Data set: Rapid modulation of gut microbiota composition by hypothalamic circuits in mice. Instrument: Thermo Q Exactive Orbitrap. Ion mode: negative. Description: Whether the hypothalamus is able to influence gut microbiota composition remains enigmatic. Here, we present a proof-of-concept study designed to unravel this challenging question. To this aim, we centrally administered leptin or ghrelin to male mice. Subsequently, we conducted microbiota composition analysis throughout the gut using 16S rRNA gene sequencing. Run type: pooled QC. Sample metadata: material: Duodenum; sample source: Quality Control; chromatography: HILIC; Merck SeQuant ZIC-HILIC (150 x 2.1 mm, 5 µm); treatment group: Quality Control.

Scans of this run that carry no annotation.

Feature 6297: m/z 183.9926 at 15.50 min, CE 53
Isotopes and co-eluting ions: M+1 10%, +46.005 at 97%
strong (>30%): 68.996 69.999
medium (5-30%): 91.990 112.987 113.991

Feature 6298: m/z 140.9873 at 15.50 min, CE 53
strong (>30%): 59.600 73.825 100.636 107.104 125.906 131.610 138.806

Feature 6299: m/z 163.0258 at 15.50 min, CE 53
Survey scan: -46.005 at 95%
strong (>30%): 61.988 63.114 87.803

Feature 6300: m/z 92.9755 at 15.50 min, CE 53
strong (>30%): 64.038 86.703

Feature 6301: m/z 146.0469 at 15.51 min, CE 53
strong (>30%): 53.971 54.071 61.988 69.650 89.835

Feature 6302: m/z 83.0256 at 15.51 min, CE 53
strong (>30%): 83.026
medium (5-30%): 60.923 81.060

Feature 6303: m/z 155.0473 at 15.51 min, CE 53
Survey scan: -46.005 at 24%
strong (>30%): 56.360 70.399 96.961

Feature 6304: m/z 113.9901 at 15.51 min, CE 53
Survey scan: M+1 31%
strong (>30%): 56.880 68.996 70.000 81.217 102.372

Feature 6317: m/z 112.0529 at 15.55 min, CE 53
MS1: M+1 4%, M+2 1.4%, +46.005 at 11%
strong (>30%): 112.053
weak (<5%): 53.123 55.182 56.181 56.967 61.616 67.603 68.996 70.721 89.158 93.467

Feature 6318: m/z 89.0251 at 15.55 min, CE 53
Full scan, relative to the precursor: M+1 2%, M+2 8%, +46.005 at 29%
strong (>30%): 89.025
weak (<5%): 50.901 68.939 84.908 87.009

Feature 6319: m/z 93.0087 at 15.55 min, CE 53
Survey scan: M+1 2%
strong (>30%): 55.560 74.730 90.171

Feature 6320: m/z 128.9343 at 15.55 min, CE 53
strong (>30%): 84.944
medium (5-30%): 53.658 60.814 66.067 69.757 81.506

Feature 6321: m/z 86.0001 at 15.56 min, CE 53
strong (>30%): 86.000
medium (5-30%): 50.403 56.272 57.158 66.470 72.965

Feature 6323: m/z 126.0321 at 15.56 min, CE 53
strong (>30%): 54.584 63.270 70.497 70.561 72.486 74.406 85.893 91.990 93.457 114.693

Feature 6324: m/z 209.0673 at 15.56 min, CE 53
strong (>30%): 68.996 91.990 91.995 97.876 200.107

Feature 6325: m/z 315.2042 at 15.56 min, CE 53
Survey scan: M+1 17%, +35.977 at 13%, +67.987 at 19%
strong (>30%): 53.190 93.123 107.518 115.584

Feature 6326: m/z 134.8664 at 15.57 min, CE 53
strong (>30%): 65.015 92.026 134.867
medium (5-30%): 66.010 89.025 91.992

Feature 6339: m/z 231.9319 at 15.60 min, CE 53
strong (>30%): 99.927
medium (5-30%): 58.968 91.992 115.922 207.779 222.833

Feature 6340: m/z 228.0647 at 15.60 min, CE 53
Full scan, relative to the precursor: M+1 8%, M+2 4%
strong (>30%): 78.959
medium (5-30%): 79.105 91.990 145.957 168.046 187.221

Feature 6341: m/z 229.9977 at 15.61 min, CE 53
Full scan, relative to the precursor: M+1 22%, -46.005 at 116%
strong (>30%): 68.996 69.999
medium (5-30%): 100.044 102.062 112.987 113.990 114.055
weak (<5%): 98.025

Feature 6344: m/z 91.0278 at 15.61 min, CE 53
strong (>30%): 54.040 72.026 74.984 85.980

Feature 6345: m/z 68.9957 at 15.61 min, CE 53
strong (>30%): 51.177 51.391 51.942 54.233 55.600 55.897 57.540 57.691 58.046 58.366 60.294 60.942 61.018 61.293 61.451 61.775 64.602 64.687 64.963 66.408 67.083

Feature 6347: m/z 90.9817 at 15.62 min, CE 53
strong (>30%): 55.605 69.079 76.001

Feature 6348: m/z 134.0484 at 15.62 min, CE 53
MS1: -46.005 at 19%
strong (>30%): 92.026 107.038 134.049
medium (5-30%): 72.018

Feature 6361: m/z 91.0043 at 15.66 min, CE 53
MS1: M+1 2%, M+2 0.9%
strong (>30%): 56.231 81.074

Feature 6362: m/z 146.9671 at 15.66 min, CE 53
strong (>30%): 61.988

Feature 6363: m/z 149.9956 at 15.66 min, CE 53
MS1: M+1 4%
strong (>30%): 60.980 66.079 76.872 118.022

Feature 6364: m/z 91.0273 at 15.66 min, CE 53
strong (>30%): 57.535 77.443

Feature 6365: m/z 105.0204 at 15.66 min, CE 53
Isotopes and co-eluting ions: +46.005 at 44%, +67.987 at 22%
strong (>30%): 59.014
medium (5-30%): 51.336 53.018 75.397 105.021

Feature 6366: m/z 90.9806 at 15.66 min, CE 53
strong (>30%): 57.252 73.272 78.854 86.706

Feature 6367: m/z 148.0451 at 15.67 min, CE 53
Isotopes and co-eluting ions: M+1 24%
strong (>30%): 58.892 59.326 59.644 61.988 71.512 72.700 75.161 75.189 78.814 91.990

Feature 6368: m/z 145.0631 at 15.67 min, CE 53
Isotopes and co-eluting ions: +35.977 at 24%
strong (>30%): 54.352 54.584 56.144 57.756 66.410 68.146 68.785 98.277 104.315 128.716

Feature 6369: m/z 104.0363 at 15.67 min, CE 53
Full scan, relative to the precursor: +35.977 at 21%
strong (>30%): 72.009 74.025 96.935 104.037

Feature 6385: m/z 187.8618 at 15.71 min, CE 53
strong (>30%): 61.988 141.869 159.880
medium (5-30%): 55.729 57.118 64.815 90.673 120.422 123.297 153.479

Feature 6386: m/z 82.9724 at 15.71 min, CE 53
strong (>30%): 52.179 55.515 56.267 58.815 67.159 67.296 76.927

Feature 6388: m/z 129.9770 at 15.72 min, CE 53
strong (>30%): 61.988
medium (5-30%): 88.041 91.991
weak (<5%): 57.073

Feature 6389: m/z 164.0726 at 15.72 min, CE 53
strong (>30%): 50.425 56.490 69.492 86.048 88.241 91.989 102.812 109.219 125.597

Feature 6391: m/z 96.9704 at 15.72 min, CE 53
strong (>30%): 78.960 79.958
weak (<5%): 63.969

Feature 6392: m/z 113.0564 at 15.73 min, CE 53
strong (>30%): 68.996

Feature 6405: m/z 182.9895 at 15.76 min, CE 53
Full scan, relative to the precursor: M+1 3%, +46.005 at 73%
strong (>30%): 68.996
medium (5-30%): 112.987

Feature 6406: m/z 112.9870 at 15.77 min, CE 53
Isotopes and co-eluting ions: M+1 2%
strong (>30%): 68.996
weak (<5%): 112.987

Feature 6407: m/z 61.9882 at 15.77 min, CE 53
strong (>30%): 61.988

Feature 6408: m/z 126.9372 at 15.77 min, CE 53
strong (>30%): 82.947
medium (5-30%): 54.163 56.698 60.779 61.349 66.429 77.941 86.707 91.778

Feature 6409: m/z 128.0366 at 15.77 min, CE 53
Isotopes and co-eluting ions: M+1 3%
strong (>30%): 128.037
medium (5-30%): 63.761 67.987 74.738

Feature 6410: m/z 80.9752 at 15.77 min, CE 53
strong (>30%): 58.459 70.249 73.663 74.333

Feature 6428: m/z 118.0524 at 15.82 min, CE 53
strong (>30%): 72.009 74.025 118.052
medium (5-30%): 89.906

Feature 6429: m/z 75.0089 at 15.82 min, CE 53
strong (>30%): 75.009
medium (5-30%): 52.959 54.230 55.202 62.482 62.576 63.145 65.002 66.401

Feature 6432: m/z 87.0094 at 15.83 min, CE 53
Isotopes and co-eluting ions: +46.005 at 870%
strong (>30%): 51.587 87.010

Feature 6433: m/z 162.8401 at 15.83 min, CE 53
strong (>30%): 61.988 91.991 162.840
medium (5-30%): 54.365 60.567 82.166 86.703 136.687

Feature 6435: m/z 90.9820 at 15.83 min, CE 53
strong (>30%): 51.915 54.013 72.993 73.029 82.904

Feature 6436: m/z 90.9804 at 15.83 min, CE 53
strong (>30%): 51.857 53.606 55.560 56.585 58.841 75.063 82.541 88.451
